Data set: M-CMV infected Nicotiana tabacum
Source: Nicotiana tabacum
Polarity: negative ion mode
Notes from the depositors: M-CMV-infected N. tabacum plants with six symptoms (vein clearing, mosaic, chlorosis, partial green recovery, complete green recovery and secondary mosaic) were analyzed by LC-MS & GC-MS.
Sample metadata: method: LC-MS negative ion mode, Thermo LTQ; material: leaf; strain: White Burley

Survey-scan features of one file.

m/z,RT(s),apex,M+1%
711.2,302,8.6e2,-
745.6,302,8.4e2,-
753.1,302,8.2e2,-
693.2,302,7.0e2,-
445.3,302,5.3e3,-
221.2,302,5.2e3,-
235.2,302,2.5e3,-
917.8,302,2.4e3,-
817.5,302,1.5e3,-
272.6,302,1.4e3,-
484.4,302,1.2e3,-
96.1,302,9.8e2,-
369.3,302,9.6e2,-
762.3,302,8.9e2,-
673.9,302,8.7e2,-
224.2,302,8.7e2,-
653.5,302,8.6e2,-
779.4,302,8.3e2,-
607.3,302,8.2e2,-
833.4,302,7.4e2,-
822.3,302,6.9e2,-
250.9,303,4.3e3,-
239.1,303,3.7e3,-
427.0,303,3.2e3,-
111.0,303,1.8e3,-
457.3,303,1.2e3,-
729.3,303,1.2e3,-
463.5,303,1.0e3,-
606.7,303,9.5e2,-
789.5,303,7.9e2,-
442.7,303,7.8e2,-
405.5,303,7.6e2,-
494.9,303,6.9e2,-
857.3,303,6.8e2,-
474.8,303,5.4e3,-
366.4,303,4.2e3,-
412.9,303,3.6e3,-
451.3,303,2.0e3,-
603.5,303,1.7e3,-
391.1,303,1.3e3,-
403.1,303,1.3e3,-
629.5,303,1.2e3,41
696.9,303,1.2e3,-
706.7,303,1.1e3,-
453.3,303,9.1e2,-
723.7,303,8.5e2,63
803.6,303,8.3e2,-
649.2,303,7.8e2,-
305.2,304,5.8e3,-
491.4,304,1.2e3,-
742.5,304,1.2e3,-
681.1,304,1.1e3,-
651.2,304,1.0e3,-
140.1,304,9.2e2,-
657.3,304,8.3e2,-
666.2,304,8.3e2,-
551.3,304,7.9e2,-
487.3,304,7.7e2,-
468.9,304,7.2e2,-
626.7,304,6.9e2,-
757.0,304,6.8e2,-
523.3,304,3.2e3,38
499.3,304,1.6e3,-
287.3,304,1.5e3,-
356.2,304,1.2e3,-
231.1,304,1.1e3,-
268.2,304,1.0e3,-
730.5,304,9.0e2,-
655.7,304,8.8e2,-
771.4,304,7.8e2,-
280.3,305,4.1e3,-
424.4,305,3.5e3,-
181.1,305,2.2e3,-
411.3,305,1.8e3,-
418.7,305,1.6e3,-
275.1,305,9.6e2,-
868.4,305,9.3e2,-
870.4,305,9.0e2,-
883.4,305,8.5e2,-
949.5,305,7.6e2,-
599.4,305,6.8e2,-
409.1,305,5.5e3,30
144.2,305,3.7e3,-
567.1,305,1.8e3,-
392.5,305,1.5e3,-
589.2,305,1.4e3,-
978.2,305,1.1e3,-
456.6,305,1.0e3,-
412.3,305,9.1e2,-
687.3,305,8.9e2,-
408.3,305,8.9e2,-
550.3,305,7.5e2,-
373.1,306,6.0e3,22
483.0,306,4.7e3,-
593.1,306,4.2e3,-
257.2,306,3.5e3,-
627.5,306,1.3e3,-
712.6,306,1.2e3,-
320.5,306,1.1e3,-
628.6,306,1.1e3,-
778.5,306,1.0e3,-
930.6,306,7.4e2,-
760.5,306,7.2e2,-
745.3,306,7.1e2,-
267.2,306,3.2e3,-
697.2,306,2.3e3,-
593.4,306,1.9e3,-
481.4,306,1.1e3,-
639.5,306,1.1e3,-
433.5,306,9.7e2,-
795.7,306,7.7e2,-
419.4,306,7.3e2,-
569.4,306,6.7e2,-
545.3,307,5.0e3,40
579.1,307,2.5e3,-
440.7,307,2.0e3,-
791.5,307,1.8e3,52
871.5,307,1.4e3,-
268.6,307,1.4e3,-
696.0,307,1.0e3,-
509.1,307,9.4e2,-
485.4,307,8.5e2,-
717.2,307,8.3e2,-
755.5,307,8.1e2,-
805.7,307,7.9e2,-
763.5,307,6.7e2,-
397.1,307,5.1e3,36
364.5,307,3.2e3,-
382.8,307,2.1e3,-
396.3,307,2.1e3,-
835.2,307,1.1e3,-
480.3,307,9.5e2,-
829.6,307,8.6e2,-
389.2,307,8.5e2,-
643.5,307,7.7e2,-
304.4,307,7.3e2,-
501.3,308,5.9e3,29
354.4,308,1.1e3,-
580.5,308,7.2e2,-
636.6,308,7.1e2,-
131.1,308,4.4e3,-
322.3,308,4.0e3,-
375.2,308,2.8e3,37
377.2,308,2.7e3,-
521.4,308,1.7e3,-
696.8,308,1.3e3,-
274.2,308,9.3e2,-
734.9,308,9.0e2,-
421.3,308,9.0e2,-
666.6,308,8.5e2,-
610.9,308,8.3e2,-
473.2,308,7.6e2,-
789.8,308,7.2e2,-
802.4,308,7.1e2,-
605.5,308,7.1e2,-
940.8,308,6.8e2,-
619.0,308,2.8e3,36
338.4,308,2.2e3,-
414.7,308,1.8e3,-
392.1,308,1.7e3,-
695.2,308,1.3e3,-
388.5,308,1.1e3,-
439.5,308,9.7e2,-
288.1,309,5.8e3,31
339.2,309,4.3e3,-
619.2,309,4.0e3,33
524.9,309,3.3e3,-
206.2,309,3.1e3,-
496.5,309,1.2e3,-
844.5,309,8.3e2,-
426.4,309,7.9e2,-
723.8,309,7.6e2,-
342.4,309,2.3e3,-
378.4,309,1.9e3,-
478.8,309,1.1e3,-
517.3,309,1.0e3,-
634.3,309,1.0e3,-
110.2,309,7.4e2,-
824.5,309,7.4e2,-
732.3,309,6.7e2,-
443.2,310,2.7e3,-
859.4,310,2.2e3,-
272.4,310,2.0e3,-
365.6,310,1.2e3,-
834.7,310,8.9e2,-
743.4,310,8.7e2,-
754.5,310,8.5e2,-
635.2,310,5.2e3,-
249.3,310,4.4e3,-
273.1,310,2.0e3,-
627.5,310,1.7e3,-
433.2,310,1.4e3,-
372.3,310,1.4e3,-
370.9,310,1.2e3,-
783.1,310,1.2e3,-
484.5,310,1.1e3,-
519.4,310,8.9e2,-
384.4,310,8.6e2,-
612.6,311,1.1e3,-
286.4,311,9.7e2,-
304.2,311,9.0e2,-
315.4,311,5.8e3,-
773.5,311,2.4e3,33
689.4,311,2.3e3,-
861.4,311,2.1e3,-
613.4,311,2.1e3,43
858.7,311,2.0e3,-
833.7,311,1.2e3,-
632.6,312,2.1e3,58
362.4,312,1.6e3,-
629.4,312,1.2e3,61
434.4,312,1.0e3,-
535.5,312,9.5e2,-
438.4,312,7.5e2,-
396.6,312,4.8e3,-
921.6,312,3.4e3,46
886.6,312,2.4e3,-
353.2,312,2.0e3,-
697.9,312,1.4e3,-
729.5,312,9.8e2,-
467.4,312,9.2e2,-
468.5,312,7.3e2,-
306.4,312,7.0e2,-
317.4,313,5.3e3,-
645.6,313,4.2e3,-
474.6,313,4.0e3,-
745.2,313,3.6e3,-
356.9,313,3.4e3,-
443.2,313,3.4e3,-
727.4,313,3.0e3,-
503.4,313,2.1e3,-
379.3,313,2.1e3,-
463.5,313,2.0e3,50
707.2,313,1.6e3,-
694.6,313,1.3e3,-
663.2,313,1.3e3,-
481.5,313,1.3e3,-
266.3,313,1.2e3,-
435.3,313,1.2e3,-
437.4,313,1.1e3,-
864.5,313,1.1e3,-
487.5,313,1.0e3,-
490.9,313,1.0e3,-
743.7,313,1.0e3,-
509.3,313,9.5e2,-
423.4,313,9.4e2,-
972.0,313,8.1e2,-
850.4,313,7.0e2,-
539.4,313,6.8e2,-
444.5,313,3.3e3,-
290.2,313,3.1e3,-
454.6,313,2.6e3,-
741.5,313,2.2e3,-
714.6,313,1.9e3,-
453.4,313,1.4e3,-
261.3,313,1.3e3,-
497.1,313,1.2e3,-
543.3,313,1.1e3,-
772.5,313,1.1e3,-
797.7,313,1.0e3,-
770.9,313,9.9e2,-
565.4,313,9.1e2,-
696.4,313,8.2e2,-
395.4,314,3.4e3,-
872.5,314,2.6e3,-
335.2,314,2.2e3,-
451.5,314,2.2e3,41
575.0,314,1.5e3,-
268.6,314,1.5e3,-
685.4,314,1.3e3,-
350.6,314,1.3e3,-
681.3,314,1.2e3,-
462.5,314,8.1e2,-
254.6,314,3.7e3,-
144.3,314,2.8e3,-
750.9,314,1.6e3,-
656.8,314,1.1e3,-
549.3,314,9.9e2,-
823.4,314,8.6e2,-
927.5,314,8.2e2,-
394.8,314,8.2e2,-
221.4,315,4.7e3,-
596.5,315,4.3e3,-
369.4,315,3.0e3,-
537.3,315,2.5e3,-
391.5,315,2.3e3,-
90.1,315,2.2e3,-
661.5,315,1.1e3,-
891.6,315,8.5e2,-
643.0,315,3.3e3,-
211.2,315,2.6e3,-
727.0,315,2.5e3,-
667.5,315,2.4e3,-
373.5,315,1.8e3,-
683.5,315,1.6e3,-
684.3,315,1.4e3,-
220.4,315,1.2e3,-
245.1,315,1.1e3,-
552.2,315,8.4e2,-
798.8,315,7.6e2,-
353.4,315,2.7e3,-
429.3,315,2.3e3,-
583.6,315,9.6e2,-
645.8,316,3.9e3,-
700.3,316,3.6e3,-
417.3,316,1.9e3,-
430.4,316,1.1e3,-
890.3,316,1.0e3,-
900.6,316,1.0e3,-
337.4,316,5.5e3,-
359.3,316,4.2e3,-
662.7,316,2.9e3,-
428.6,316,2.1e3,-
697.4,316,1.3e3,-
527.3,316,1.3e3,-
742.5,316,1.2e3,-
275.2,316,1.0e3,-
528.6,316,9.0e2,-
874.3,317,4.2e3,-
675.0,317,2.8e3,44
98.3,317,1.4e3,-
631.6,317,1.3e3,-
619.1,317,9.9e2,-
489.4,317,9.2e2,-
308.4,317,4.3e3,-
338.3,317,2.7e3,-
433.5,317,2.0e3,-
651.6,317,1.8e3,-
274.3,317,1.5e3,-
390.4,317,1.2e3,-
342.4,317,1.2e3,-
469.3,317,1.2e3,-
408.3,317,9.3e2,-
109.0,318,3.7e3,-
508.9,318,2.3e3,-
611.4,318,2.1e3,-
781.5,318,1.7e3,-
699.4,318,1.6e3,-
519.6,318,1.5e3,-
460.5,318,1.5e3,-
631.2,318,1.2e3,-
978.6,318,1.2e3,-
493.4,318,1.1e3,-
859.2,318,5.6e3,-
233.2,318,5.3e3,-
360.3,318,5.1e3,-
710.6,318,4.8e3,-
860.5,318,4.6e3,-
381.1,318,3.9e3,-
505.4,318,3.5e3,-
928.7,318,3.1e3,-
628.9,318,3.0e3,59
708.7,318,2.6e3,-
363.3,318,1.6e3,-
799.5,318,1.3e3,-
701.5,318,1.3e3,-
669.6,318,1.3e3,-
755.5,318,1.3e3,-
503.3,318,8.3e2,-
868.6,318,8.1e2,-
853.5,318,8.0e2,-
571.5,318,7.2e2,-
620.7,319,6.0e3,-
596.5,319,5.8e3,-
399.1,319,5.5e3,-
681.1,319,3.2e3,61
383.3,319,3.2e3,-
671.1,319,3.0e3,-
372.8,319,2.9e3,-
364.6,319,2.8e3,-
361.2,319,2.8e3,-
654.6,319,2.3e3,-
358.3,319,1.8e3,-
160.2,319,1.8e3,-
945.1,319,1.8e3,-
375.5,319,1.7e3,-
652.6,319,1.6e3,-
573.4,319,1.4e3,-
696.7,319,1.2e3,-
898.8,319,1.2e3,-
657.0,319,5.6e3,-
632.9,319,2.7e3,-
439.6,319,2.2e3,-
485.5,319,1.3e3,-
574.3,319,1.1e3,-
511.5,319,9.6e2,-
224.2,319,7.0e2,-
225.3,319,5.8e3,-
282.5,319,5.5e3,-
237.4,319,3.3e3,-
526.5,319,2.4e3,-
707.7,319,2.0e3,-
221.2,320,5.9e3,-
805.4,320,4.9e3,-
806.4,320,4.1e3,-
619.6,320,3.6e3,-
407.2,320,3.3e3,-
352.3,320,3.1e3,-
599.4,320,3.0e3,-
465.4,320,2.7e3,-
